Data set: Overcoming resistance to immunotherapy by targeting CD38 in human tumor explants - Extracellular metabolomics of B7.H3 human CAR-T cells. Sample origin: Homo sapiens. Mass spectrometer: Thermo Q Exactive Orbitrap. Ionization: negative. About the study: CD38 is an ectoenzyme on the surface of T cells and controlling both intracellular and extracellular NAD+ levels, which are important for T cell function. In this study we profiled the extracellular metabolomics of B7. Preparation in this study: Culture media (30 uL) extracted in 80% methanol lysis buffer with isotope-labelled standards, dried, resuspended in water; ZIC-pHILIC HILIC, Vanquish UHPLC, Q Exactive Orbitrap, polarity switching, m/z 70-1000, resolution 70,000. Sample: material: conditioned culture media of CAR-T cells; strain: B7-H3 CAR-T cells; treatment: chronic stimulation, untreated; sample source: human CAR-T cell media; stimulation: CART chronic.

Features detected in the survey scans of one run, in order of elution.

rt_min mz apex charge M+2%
8.00 187.041 7.7e5 - -
8.00 217.029 7.2e5 - -
8.00 91.778 5.1e5 - -
8.00 324.065 4.9e5 - -
8.00 73.029 4.6e5 - -
8.00 97.029 4.5e5 - -
8.00 375.091 4.2e5 - -
8.00 409.079 3.9e5 - -
8.00 658.132 3.2e5 - -
8.00 546.170 3.2e5 - -
8.00 204.056 3.1e5 - -
8.00 273.024 2.9e5 - -
8.00 401.123 2.7e5 - -
8.00 410.098 2.6e5 - -
8.02 394.079 2.5e6 - -
8.02 471.078 2.0e6 1 -
8.02 131.035 1.8e6 - -
8.02 282.033 1.7e6 - -
8.02 85.029 1.5e6 - -
8.02 293.051 1.4e6 - -
8.02 395.100 1.1e6 - -
8.02 616.087 1.0e6 - -
8.02 278.981 7.1e5 - -
8.02 481.100 7.1e5 - -
8.02 276.077 6.7e5 - -
8.02 463.092 6.4e5 - -
8.02 419.034 5.9e5 - -
8.02 269.087 5.7e5 - -
8.02 83.014 5.6e5 - -
8.02 111.008 5.6e5 - -
8.02 444.086 4.5e5 - -
8.02 396.083 4.5e5 - -
8.02 126.998 4.3e5 - -
8.02 132.018 4.3e5 - -
8.02 334.094 4.0e5 - -
8.02 209.030 3.4e5 - -
8.02 132.030 3.1e5 - -
8.02 512.113 2.8e5 - -
8.02 353.156 2.6e5 - -
8.04 397.079 1.4e6 - -
8.04 547.167 1.1e6 1 -
8.04 580.130 8.6e5 - -
8.04 96.977 8.0e5 - -
8.04 272.088 8.0e5 - -
8.04 511.128 6.2e5 1 -
8.04 411.094 6.1e5 - -
8.04 284.031 4.1e5 - -
8.04 495.105 3.8e5 - -
8.04 829.112 3.6e5 - -
8.04 335.078 3.4e5 - -
8.04 321.063 3.4e5 - -
8.04 253.092 3.1e5 - -
8.04 412.055 2.9e5 - -
8.04 232.046 2.8e5 - -
8.06 359.042 2.0e6 1 -
8.06 189.051 9.8e5 - -
8.06 350.089 8.4e5 1 -
8.06 277.085 6.9e5 - -
8.06 351.056 6.0e5 - -
8.06 392.080 4.6e5 - -
8.06 164.056 4.2e5 - -
8.06 349.094 3.6e5 - -
8.06 451.111 3.4e5 - -
8.06 594.090 3.4e5 - -
8.06 72.993 3.1e5 - -
8.08 352.105 2.6e6 1 -
8.08 492.103 1.6e6 - -
8.08 308.098 6.5e5 - -
8.08 351.109 6.5e5 - -
8.08 499.141 5.0e5 - -
8.08 383.114 4.1e5 - -
8.08 99.045 3.0e5 - -
8.08 482.132 2.8e5 - -
8.08 392.101 2.6e5 - -
8.10 95.980 9.8e5 - -
8.10 511.110 9.2e5 - -
8.10 510.129 5.7e5 - -
8.10 358.045 4.8e5 - -
8.10 115.040 4.5e5 - -
8.10 204.051 2.8e5 - -
8.12 494.103 1.3e6 - -
8.12 153.067 7.9e5 - -
8.12 123.056 5.8e5 - -
8.12 255.062 4.5e5 - -
8.12 174.096 3.5e5 - -
8.12 401.101 3.0e5 - -
8.14 327.047 2.2e6 1 10
8.14 450.104 1.8e6 - -
8.14 262.056 1.7e6 - -
8.14 102.056 1.5e6 - -
8.14 366.073 6.7e5 - -
8.14 127.007 4.4e5 - -
8.14 395.063 3.8e5 - -
8.14 496.147 3.0e5 - -
8.16 361.058 2.9e6 1 -
8.16 360.062 7.4e5 - -
8.16 396.095 6.9e5 - -
8.16 146.082 3.3e5 - -
8.16 410.074 3.2e5 - -
8.16 427.052 2.7e5 - -
